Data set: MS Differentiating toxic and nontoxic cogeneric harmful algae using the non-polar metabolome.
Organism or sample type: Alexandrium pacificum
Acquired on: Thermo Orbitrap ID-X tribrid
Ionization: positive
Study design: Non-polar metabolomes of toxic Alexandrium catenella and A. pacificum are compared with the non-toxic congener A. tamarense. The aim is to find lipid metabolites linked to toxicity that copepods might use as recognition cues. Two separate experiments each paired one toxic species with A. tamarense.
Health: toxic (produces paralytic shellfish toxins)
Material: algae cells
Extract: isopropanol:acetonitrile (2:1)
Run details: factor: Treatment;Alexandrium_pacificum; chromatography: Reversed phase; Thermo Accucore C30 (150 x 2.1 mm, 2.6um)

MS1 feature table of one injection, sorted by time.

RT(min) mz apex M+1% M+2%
4.82 1344.987 5.7e5 101 61
4.82 721.646 5.6e5 59 -
4.83 566.598 1.8e6 38 10
4.83 1225.956 7.5e5 91 45
4.83 1268.956 6.1e5 84 40
4.84 479.494 4.1e6 37 6
4.84 580.614 1.3e6 37 -
4.85 747.662 4.0e6 53 13
4.85 637.480 3.3e6 50 13
4.85 1141.940 1.1e6 88 37
4.85 660.556 9.9e5 44 -
4.85 615.498 7.1e5 49 -
4.85 1370.958 4.0e6 98 48
4.85 736.543 3.8e6 49 14
4.85 1294.971 1.1e6 97 34
4.85 1299.927 1.1e6 79 50
4.85 722.527 8.5e5 54 -
4.85 1251.971 7.1e5 81 34
4.85 1347.882 5.7e5 99 42
4.86 685.436 3.0e6 50 14
4.86 707.492 2.0e6 - -
4.86 1398.989 5.3e5 106 42
4.87 808.630 4.2e6 47 13
4.87 813.585 1.1e6 45 -
4.87 721.507 7.2e5 54 16
4.89 758.572 4.2e6 55 14
4.90 763.527 1.1e6 51 -
4.90 786.603 8.6e5 52 20
4.92 1030.771 8.2e5 65 25
4.93 732.557 1.5e6 55 -
4.94 560.467 9.7e5 44 9
4.94 960.692 7.3e5 76 -
4.94 749.677 7.2e5 48 17
4.94 565.423 7.2e5 35 -
4.94 413.266 5.9e5 31 -
4.96 870.682 3.4e6 58 17
4.96 984.692 9.0e5 71 23
4.96 644.525 8.2e5 47 9
4.96 1068.786 6.5e5 87 26
4.96 588.520 5.7e5 35 -
4.96 593.475 5.4e5 37 -
4.96 1012.724 5.2e5 78 27
4.96 582.509 2.4e6 39 7
4.96 587.465 1.5e6 34 7
4.96 1054.771 8.7e5 79 24
4.98 907.713 5.8e5 74 21
4.99 566.598 1.4e6 34 6
4.99 804.575 1.0e6 41 -
4.99 786.646 6.8e5 47 16
5.00 479.493 1.9e6 36 7
5.01 806.591 3.5e6 45 12
5.01 661.480 2.9e6 44 10
5.01 710.572 1.6e6 49 13
5.01 684.556 1.3e6 51 10
5.01 580.614 8.4e5 47 9
5.01 748.665 6.0e5 30 -
5.02 687.496 2.8e6 48 14
5.02 416.373 6.0e5 27 -
5.06 732.556 1.4e6 50 12
5.08 692.619 2.1e6 46 12
5.08 588.499 1.7e6 39 10
5.08 706.635 1.4e6 49 12
5.08 650.572 1.0e6 42 -
5.08 622.541 7.4e5 37 -
5.08 287.201 7.0e5 20 -
5.08 660.556 1.8e6 - -
5.08 1251.971 1.1e6 88 34
5.08 630.546 1.0e6 54 -
5.08 615.498 9.9e5 - -
5.10 1029.679 6.0e5 59 28
5.10 1024.724 5.9e5 74 39
5.11 1052.755 6.9e5 72 -
5.12 1142.823 7.1e5 78 32
5.13 437.345 5.4e5 - -
5.14 658.541 3.5e6 47 10
5.14 663.496 1.2e6 43 9
5.14 1020.786 7.9e5 60 26
5.14 964.724 7.2e5 77 -
5.15 1006.771 1.2e6 68 24
5.15 936.692 7.5e5 66 -
5.15 800.617 7.0e5 35 14
5.16 684.203 2.2e6 48 31
5.16 735.661 1.8e6 52 13
5.16 606.546 7.2e5 45 -
5.17 703.602 3.0e6 46 9
5.17 661.555 1.8e6 42 11
5.18 616.497 2.8e6 40 9
5.18 717.618 2.0e6 44 8
5.19 784.588 2.5e6 63 15
5.19 693.578 8.3e5 51 -
5.19 789.543 7.1e5 68 22
5.19 812.619 5.5e5 63 -
5.20 761.677 2.7e6 45 11
5.20 642.513 5.9e5 43 -
5.21 741.575 1.1e6 51 16
5.21 729.618 5.8e5 45 13
5.22 1056.786 2.6e6 74 29
5.22 1070.802 1.8e6 70 28
5.22 1014.739 1.5e6 74 27
5.22 591.517 6.6e5 - -
5.22 652.599 6.1e5 49 14
5.22 991.663 5.3e5 70 32
5.23 629.523 9.9e5 49 10
5.24 986.708 2.5e6 71 23
5.24 638.656 1.9e6 42 10
5.24 1068.669 7.2e5 79 33
5.25 537.535 2.9e6 43 7
5.25 655.539 2.3e6 46 9
5.25 624.640 2.2e6 40 12
5.25 678.614 1.8e6 42 11
5.25 607.541 1.2e6 - -
5.25 582.593 9.0e5 43 -
5.25 591.518 8.6e5 24 -
5.25 1080.786 6.8e5 78 37
5.25 566.514 6.1e5 49 -
5.26 636.556 2.7e6 41 -
5.26 562.483 2.3e6 38 7
5.26 1010.708 1.2e6 80 17
5.26 681.468 7.8e5 43 -
5.26 538.483 7.1e5 32 -
5.26 567.438 5.8e5 39 -
5.26 257.190 5.1e5 - -
5.27 573.488 2.6e6 46 -
5.27 578.514 5.5e5 36 -
5.28 591.499 3.4e6 36 9
5.28 720.662 1.0e6 54 -
5.28 629.454 7.6e5 48 -
5.28 313.274 7.2e5 21 -
5.28 335.258 6.5e5 24 -
5.28 1199.016 5.9e5 69 38
5.28 874.677 5.6e5 59 17
5.29 624.556 1.5e6 41 10
5.29 799.605 7.5e5 63 23
5.29 734.677 5.8e5 42 -
5.29 902.708 5.3e5 37 -
5.30 792.575 3.1e6 48 -
5.30 914.687 5.4e5 66 -
5.31 908.530 3.2e6 - -
5.31 659.572 2.3e6 44 11
5.31 912.539 1.8e6 35 13
5.31 1522.011 1.3e6 116 64
5.31 1546.090 5.2e5 55 -
5.31 1010.658 2.5e6 77 24
5.31 931.520 2.2e6 79 20
5.31 1088.834 1.1e6 75 29
5.31 954.596 7.2e5 61 17
5.31 1229.987 6.7e5 91 49
5.31 950.687 5.8e5 - -
5.32 639.496 1.3e6 50 14
5.32 746.677 6.6e5 52 -
5.32 1728.124 5.4e5 35 23
5.34 681.554 8.1e5 - -
5.36 704.630 8.8e5 - -
5.36 765.543 5.7e5 40 -
5.37 590.514 2.5e6 - -
5.37 632.561 1.5e6 43 8
5.37 719.594 1.5e6 52 17
5.37 627.640 9.3e5 46 -
5.37 548.501 6.1e5 42 -
5.37 952.724 6.1e5 69 -
5.37 646.577 5.8e5 60 -
5.38 760.588 3.8e6 44 15
5.38 289.216 2.3e6 - -
5.38 613.624 2.2e6 38 10
5.38 564.535 6.2e5 34 -
5.39 924.693 1.1e6 64 18
5.39 1142.823 7.9e5 77 28
5.39 1189.008 6.9e5 75 41
5.40 685.551 1.1e6 - -
5.40 962.708 6.9e5 71 -
5.40 385.274 6.7e5 34 -
5.40 311.237 6.5e5 18 -
5.40 736.620 5.3e5 53 -
5.40 173.448 5.2e5 - -
5.41 623.503 3.4e6 45 11
5.41 1299.047 2.0e6 74 35
5.41 691.562 1.3e6 41 -
5.41 735.661 9.8e5 44 21
5.41 702.547 5.9e5 50 -
5.41 680.473 5.7e5 31 -
5.41 948.671 5.5e5 65 -
5.41 860.661 5.3e5 59 -
5.42 679.470 1.4e6 13 13
5.42 1566.039 7.5e5 148 100
5.42 735.734 6.6e5 49 -
5.42 731.484 6.5e5 62 -
5.43 924.525 1.1e6 - -
5.43 173.449 5.4e5 - -
5.43 1026.653 5.2e5 68 42
5.43 907.522 1.1e6 - -
5.43 928.533 1.0e6 45 -
5.44 779.565 7.8e5 57 -
5.44 1012.637 7.5e5 87 31
5.45 774.609 3.4e6 46 12
5.45 1330.018 3.0e6 91 39
5.45 339.289 1.8e6 18 -
5.45 632.525 1.2e6 55 -
5.45 923.553 7.3e5 59 -
5.45 1325.063 5.9e5 112 37
5.45 612.535 5.6e5 43 -
